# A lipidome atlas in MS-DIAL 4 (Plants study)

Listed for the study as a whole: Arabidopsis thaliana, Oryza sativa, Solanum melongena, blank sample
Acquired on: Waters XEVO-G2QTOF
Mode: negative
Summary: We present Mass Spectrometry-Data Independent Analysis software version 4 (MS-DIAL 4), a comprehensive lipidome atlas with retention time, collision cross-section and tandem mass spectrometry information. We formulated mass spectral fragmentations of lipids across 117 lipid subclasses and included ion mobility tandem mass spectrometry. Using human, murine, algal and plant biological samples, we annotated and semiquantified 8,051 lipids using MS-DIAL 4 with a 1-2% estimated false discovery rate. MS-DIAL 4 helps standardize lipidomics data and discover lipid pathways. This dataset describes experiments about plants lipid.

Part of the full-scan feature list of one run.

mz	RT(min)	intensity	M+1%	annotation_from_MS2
178.8422	0.39	3.3e3	-
219.8462	0.39	9.2e2	-
178.9771	0.41	7.8e2	-
221.8431	0.46	9.4e2	-
257.8209	0.46	9.1e2	-
219.8452	0.47	1.2e3	-
255.8232	0.48	9.1e2	-
219.8473	0.50	9.0e2	-
257.8180	0.56	8.0e2	-
144.9229	0.58	7.8e2	-
221.8418	0.60	9.7e2	-
221.8466	0.62	8.1e2	-
178.9761	0.64	7.2e2	-
219.8447	0.66	1.1e3	-
206.9738	0.75	7.0e2	-
219.8480	0.89	1.1e3	-
206.9723	0.90	7.3e2	-
144.9226	0.92	8.3e2	-
531.2817	1.04	9.2e2	-
257.8203	1.05	7.9e2	-
221.8436	1.08	1.0e3	-
158.9789	1.14	8.5e2	-
303.9388	1.20	7.0e2	-
311.1698	1.26	8.1e2	-
445.2386	1.28	1.2e3	-
144.9237	1.28	7.8e2	-
257.8189	1.31	7.7e2	-
809.4232	1.32	8.9e2	55
836.4505	1.33	9.8e2	55
819.4559	1.34	3.2e3	53
257.8211	1.34	8.7e2	-
221.8433	1.34	8.6e2	-
255.8231	1.35	8.8e2	-
1009.5361	1.38	8.3e2	83
180.8373	1.48	1.0e3	-
559.3106	1.50	1.2e3	-
158.9754	1.52	1.4e3	-
325.1862	1.55	8.4e2	-
257.8213	1.56	7.1e2	-
447.2530	1.57	2.3e3	-
180.8385	1.58	1.0e3	-
559.3147	1.60	1.1e3	-
257.8178	1.60	8.2e2	-
847.4803	1.63	9.4e2	-
257.8201	1.64	9.6e2	-
221.8438	1.64	7.4e2	-
847.4899	1.66	1.1e3	67
221.8400	1.69	9.8e2	-
770.4963	1.69	1.8e3	49
797.5158	1.70	7.7e2	38
221.8449	1.71	9.2e2	-
219.8456	1.75	1.2e3	-
221.8426	1.76	9.6e2	-
339.2005	1.78	7.1e2	-
485.2849	1.81	2.1e3	38
180.8400	1.83	1.2e3	-
257.8207	1.84	9.0e2	-
540.3294	1.85	1.3e3	-
349.1097	1.87	8.4e2	-
350.1178	1.88	9.3e2	-
257.8175	1.88	9.0e2	-
378.1168	1.89	9.2e2	-
249.1860	1.90	7.5e3	21
257.8226	1.90	7.7e2	-
109.0402	1.92	1.4e3	-
452.2794	1.92	1.1e3	24
144.9233	1.92	1.0e3	-
158.9754	1.98	2.7e3	-
476.1193	1.98	1.1e3	-
397.2627	1.99	1.0e3	29
512.0932	1.99	9.4e2	-
514.0985	2.00	7.5e2	39
146.9415	2.01	7.0e2	-
257.8199	2.02	9.5e2	-
257.8215	2.04	8.2e2	-
221.8425	2.05	7.5e2	-
768.4474	2.10	8.8e2	28
610.3741	2.14	1.9e4	37
493.2929	2.15	2.8e3	27
600.3417	2.15	1.0e3	36
673.2591	2.16	1.1e3	-
674.2580	2.17	7.4e2	67
473.2844	2.19	1.2e3	38
200.8572	2.22	7.0e2	-
197.8068	2.23	7.3e2	-
221.8437	2.25	7.2e2	-
271.2276	2.27	1.1e3	-
660.4257	2.28	1.2e3	27
478.1344	2.28	1.1e3	-
514.1092	2.28	8.2e2	41
399.2749	2.29	1.8e3	19
389.2458	2.29	1.0e3	-
516.1108	2.30	7.8e2	33
514.1194	2.30	8.4e2	-
771.4730	2.33	7.3e2	-
219.8454	2.34	1.2e3	-
770.4645	2.35	1.6e3	-
221.8431	2.35	9.0e2	-
676.4215	2.36	8.3e2	35
277.2176	2.39	2.2e4	19
377.1443	2.39	2.0e3	-
440.0567	2.39	1.3e3	-
378.1475	2.40	1.5e3	-
255.8220	2.40	1.3e3	-
396.1184	2.40	1.0e3	-
438.0644	2.40	8.4e2	-
638.3693	2.40	7.5e2	-
500.0715	2.40	7.1e2	-
257.8193	2.41	1.2e3	-
406.1465	2.41	9.5e2	-
658.4091	2.41	8.9e2	-
645.4190	2.44	7.1e3	47
635.3896	2.44	1.7e3	46
662.4083	2.45	1.1e3	-
636.4237	2.47	2.4e3	-
805.4732	2.47	1.1e3	-
637.4275	2.48	1.0e3	-
856.5378	2.51	8.3e2	-
746.4635	2.51	3.4e3	36
636.4067	2.52	9.4e2	-
653.4201	2.53	7.9e2	-
652.4211	2.54	2.3e3	-
635.3962	2.56	1.7e3	35
645.4197	2.57	3.7e3	60
634.4100	2.59	1.8e3	-
796.4766	2.59	9.1e2	54
829.4848	2.61	8.5e2	-
255.8250	2.62	9.1e2	-
755.4526	2.63	1.1e3	67
784.4780	2.64	2.2e3	46
257.8180	2.65	7.3e2	-
921.4675	2.67	7.4e2	67
823.4854	2.68	2.3e3	83
797.4628	2.68	2.1e3	34
379.1551	2.68	1.5e3	-
279.2332	2.69	2.2e4	20
807.4938	2.69	4.1e3	48
813.4593	2.69	1.3e3	44
858.5558	2.69	7.3e2	-
398.1331	2.69	7.3e2	-
176.8437	2.70	1.5e3	-
380.1674	2.70	1.3e3	-
257.8200	2.70	8.5e2	-
279.2341	2.71	1.6e4	27
805.4774	2.72	8.5e2	-
967.5715	2.73	7.4e2	86
997.5723	2.74	1.4e3	48
1013.5690	2.74	1.3e3	79
144.9240	2.75	8.5e2	-
808.4877	2.78	9.2e2	-
797.4582	2.78	9.1e2	-
799.4786	2.79	8.0e2	-
798.4939	2.80	1.3e3	-
822.5299	2.80	7.3e2	-
760.4797	2.80	4.1e3	43
355.3247	2.81	1.1e3	-
355.3209	2.82	1.5e3	-
757.4701	2.83	9.4e2	-
856.5433	2.84	7.3e2	-
808.5074	2.85	8.8e2	-
831.5187	2.86	7.9e2	-
945.5942	2.87	9.7e2	43
944.5906	2.88	1.5e3	-
219.8446	2.89	9.9e2	-
180.8402	2.90	1.1e3	-
158.9757	2.91	3.4e3	-
255.2335	2.91	6.9e3	-
100.9333	2.91	3.8e3	-
840.5390	2.91	1.7e3	50
356.1643	2.91	1.2e3	-
856.5373	2.92	6.8e3	47
355.1586	2.92	1.5e3	-
374.1315	2.92	9.4e2	23
850.5425	2.93	9.1e2	-
109.0406	2.95	1.5e3	-
257.8200	2.96	9.9e2	-
774.4973	2.96	2.3e3	53
851.5222	2.98	1.5e3	-
826.4946	2.98	7.9e2	-
836.5383	2.99	1.1e3	-
841.5004	2.99	7.4e2	-
949.4999	2.99	7.8e2	59
809.4567	3.00	5.7e3	47
835.5263	3.00	2.4e3	63
852.5150	3.00	1.4e3	-
833.5157	3.00	7.6e2	42
281.2496	3.02	5.0e3	22
825.4822	3.02	1.7e3	43
381.1799	3.02	7.2e2	-
605.4080	3.02	2.1e3	41
255.8256	3.02	1.0e3	-
595.3781	3.02	7.8e2	-
606.4090	3.03	9.3e2	-
257.8216	3.03	7.2e2	-
947.6115	3.04	1.1e3	29
255.8220	3.05	8.5e2	-
429.3231	3.05	1.1e3	-
946.6049	3.05	2.1e3	-
178.8420	3.07	2.2e3	-
858.5528	3.11	1.0e4	49
842.5519	3.11	1.7e3	52
842.5636	3.13	1.3e3	71
307.2660	3.14	8.2e2	-
595.3787	3.14	8.0e2	39
838.5317	3.15	8.6e2	62
605.4073	3.15	2.1e3	45
811.5258	3.16	2.4e3	42
734.4799	3.17	1.3e4	41	C41H70NO8P [M-H]-
735.4827	3.17	5.9e3	25
609.3970	3.20	3.6e3	33
922.6086	3.20	1.2e3	44
619.4244	3.21	1.9e4	32
620.4268	3.21	7.5e3	26
636.4168	3.21	1.5e3	34
822.5276	3.22	1.3e3	-
503.3743	3.23	9.3e2	-
884.5611	3.23	8.6e2	32
816.5418	3.23	7.4e2	-
383.3572	3.24	7.7e2	-
834.5520	3.25	1.3e4	48
837.4854	3.26	7.4e4	53
818.5535	3.27	1.3e3	74
853.4905	3.28	3.8e3	-
763.4628	3.28	3.1e3	38
953.5512	3.30	7.7e4	58
607.4240	3.30	1.7e4	33
1067.5336	3.30	5.6e3	66
970.5415	3.30	5.3e3	-
943.5195	3.30	4.0e3	55
946.5272	3.30	1.6e3	-
1021.5392	3.30	1.1e3	-
1005.5137	3.32	1.4e3	-
1006.5339	3.32	1.1e3	-
907.5516	3.32	8.9e2	-
794.4989	3.34	4.0e3	44
787.4723	3.34	3.0e3	62
736.4952	3.35	2.6e4	47	C41H72NO8P [M-H]-
803.4747	3.35	2.4e3	73
836.4240	3.35	1.7e3	-
759.4865	3.37	8.5e3	45
765.4750	3.37	4.3e3	52
813.4841	3.37	4.1e3	44
283.2654	3.38	4.2e3	19
706.4476	3.38	1.6e3	-
662.4809	3.40	4.3e3	37
824.5502	3.40	2.4e3	29
715.4584	3.40	1.5e3	-
953.5374	3.40	9.3e2	-
829.4877	3.40	9.2e2	-
777.4840	3.41	2.7e3	48
739.4589	3.41	1.5e3	-
790.4886	3.41	8.1e2	-
611.4113	3.41	5.9e3	41
638.4303	3.41	2.4e3	41
1188.8575	3.41	9.4e2	64
801.4861	3.41	9.2e2	-
621.4399	3.43	6.4e4	42
1197.8797	3.43	3.5e3	-
967.5699	3.43	1.4e3	79
839.5026	3.44	3.5e4	51
309.2802	3.44	4.4e3	-
635.4562	3.44	1.3e3	-
855.5077	3.46	7.3e3	54	PI 36:5, C45H77O13P [M-H]-
765.4824	3.47	5.2e3	45
741.4798	3.47	9.6e2	-
955.5661	3.49	2.8e4	58
789.4861	3.49	1.8e3	-
738.5101	3.51	2.2e4	-	C41H74NO8P [M-H]-
705.4527	3.51	1.1e4	54
796.5146	3.51	3.2e3	-
800.5451	3.51	2.5e3	-
905.4746	3.53	9.3e3	65
808.4901	3.53	9.2e3	43
781.4678	3.53	3.0e3	55
791.4959	3.57	5.0e5	48
981.5792	3.57	1.7e5	61
815.4991	3.57	5.1e4	-
1487.9665	3.57	2.1e4	-
805.5121	3.57	1.2e4	-
1490.9806	3.57	3.9e3	-
807.5203	3.57	1.8e3	-
741.4711	3.61	9.7e4	44
822.5294	3.61	4.1e4	47	PC 36:6, C44H76NO8P [M+HCOO]-
831.5041	3.61	1.8e4	-	C43H76O13P-
1485.9535	3.61	4.8e3	-
833.5071	3.61	2.7e3	24
743.4877	3.67	1.1e5	47
957.5789	3.67	5.8e3	57
773.5148	3.67	8.8e2	-
776.5539	3.70	3.2e4	48	C41H78NO12-
708.4714	3.70	8.8e3	23
798.5289	3.70	3.8e3	-
843.4143	3.70	3.7e3	59
817.5152	3.72	5.0e4	-
794.5145	3.72	2.9e4	29
681.4515	3.72	4.4e3	30
907.4881	3.72	3.4e3	-
811.4984	3.72	1.8e3	-
784.4889	3.72	1.2e3	-
983.5929	3.76	2.8e4	-
985.5985	3.76	5.8e3	-
1492.0075	3.76	4.4e3	-
1524.0241	3.76	1.1e3	-
824.5452	3.80	5.8e4	53	PC 36:5, C44H78NO8P [M+HCOO]-
1599.0768	3.80	2.5e3	-
820.5313	3.82	1.8e5	34
836.5183	3.82	6.9e3	-
1596.0570	3.82	5.9e3	34
809.4993	3.82	3.7e3	-
858.5489	3.82	1.6e3	-
835.5502	3.82	1.6e3	-
812.5099	3.82	8.2e2	-
745.5039	3.85	4.6e4	44	PG 34:2, C40H75O10P [M-H]-
736.4935	3.85	4.1e4	-	PE 36:5, C41H72NO8P [M-H]-
683.4674	3.85	1.8e4	41	*OCC(COP(=O)(O)OC)O* with * = 2 chains, 34:3 in total, C38H69O8P [M-H]-
1520.0301	3.85	9.0e3	73
738.4990	3.85	5.3e3	-
959.5963	3.88	8.5e4	57
710.4841	3.88	4.3e3	-
973.6098	3.88	3.5e3	59
860.5431	3.88	1.2e3	-
1429.9715	3.88	1.1e3	-
719.4881	3.92	2.4e4	39	PG 32:1, C38H73O10P [M-H]-
769.5122	3.92	2.3e3	-
800.5462	3.95	9.9e4	50	PC 34:3, C42H78NO8P [M+HCOO]-
795.5279	3.95	2.3e4	-
760.5587	3.95	1.8e4	45
797.5337	3.95	3.8e3	-
1552.0812	3.95	7.9e2	-
826.5620	3.98	5.2e4	53
721.5022	3.98	1.6e4	45	PG 32:0, C38H75O10P [M-H]-
788.5445	3.98	9.8e2	-
712.4926	4.02	8.1e4	44	PE 34:3, C39H72NO8P [M-H]-
821.5417	4.02	5.0e4	53
738.5082	4.05	5.0e4	45	PE 36:4, C41H74NO8P [M-H]-
685.4810	4.05	1.6e4	36	C38H70O8P-
838.5307	4.05	2.4e3	-
811.5156	4.05	2.1e3	62
1478.0284	4.05	1.4e3	-
845.5446	4.05	1.3e3	-
747.5184	4.08	2.8e4	48	PG 34:1, C40H77O10P [M-H]-
776.5469	4.08	1.5e3	27
952.5770	4.08	7.9e2	-
750.5260	4.08	7.2e2	-
734.5069	4.08	7.1e2	-
961.6103	4.10	4.9e4	62
999.6337	4.10	8.6e2	-
688.4933	4.12	9.4e2	-
847.5582	4.12	8.3e2	-
802.7895	4.12	7.8e2	-
814.5614	4.14	1.6e3	51
598.5083	4.14	1.2e3	-
764.5256	4.14	9.9e2	-
802.5612	4.15	1.0e5	51
1560.1224	4.15	4.4e3	88
792.5274	4.15	7.4e2	60
711.4999	4.17	1.4e3	-
797.5436	4.18	2.3e4	52
787.5159	4.18	2.9e3	-
726.5166	4.18	1.7e3	23
918.6486	4.18	1.0e3	-
1467.0497	4.20	3.5e3	-
821.5463	4.20	3.0e3	-
814.5314	4.20	2.5e3	43
1472.0686	4.20	1.9e3	97
911.5152	4.20	1.7e3	-
789.5155	4.20	1.4e3	-
814.4337	4.20	7.6e2	44
714.5088	4.23	1.0e5	48	C39H73NO8P-
1431.0296	4.23	6.2e3	-
823.5583	4.26	1.2e4	56
987.6271	4.26	8.3e3	55
747.5193	4.26	7.4e3	42	PG 34:1, C40H77O10P [M-H]-
840.5509	4.26	2.3e3	47
1493.0660	4.26	2.0e3	-
937.5342	4.26	1.7e3	-
937.6076	4.28	3.4e3	-
687.4983	4.28	1.6e3	47
1498.0777	4.28	7.2e2	-
828.5761	4.31	2.0e4	49
1524.1007	4.31	7.2e2	62
963.6267	4.33	2.5e4	58
967.5052	4.33	2.1e3	57
854.5900	4.33	1.5e3	62
819.5539	4.33	1.2e3	-
180.8409	4.33	1.1e3	-
842.5849	4.33	1.1e3	-
779.5670	4.33	7.4e2	-
750.5377	4.35	1.3e4	24
746.5717	4.35	1.2e4	-
158.9754	4.35	2.7e3	-
100.9332	4.35	2.5e3	-
647.4481	4.35	2.0e3	-
176.8437	4.35	1.5e3	-
674.4633	4.35	1.2e3	-
740.5251	4.39	2.1e4	46	PE 36:3, C41H76NO8P [M-H]-
772.5874	4.39	1.6e4	47
178.8418	4.39	2.9e3	-
713.5152	4.39	2.3e3	-
856.6062	4.39	1.3e3	-
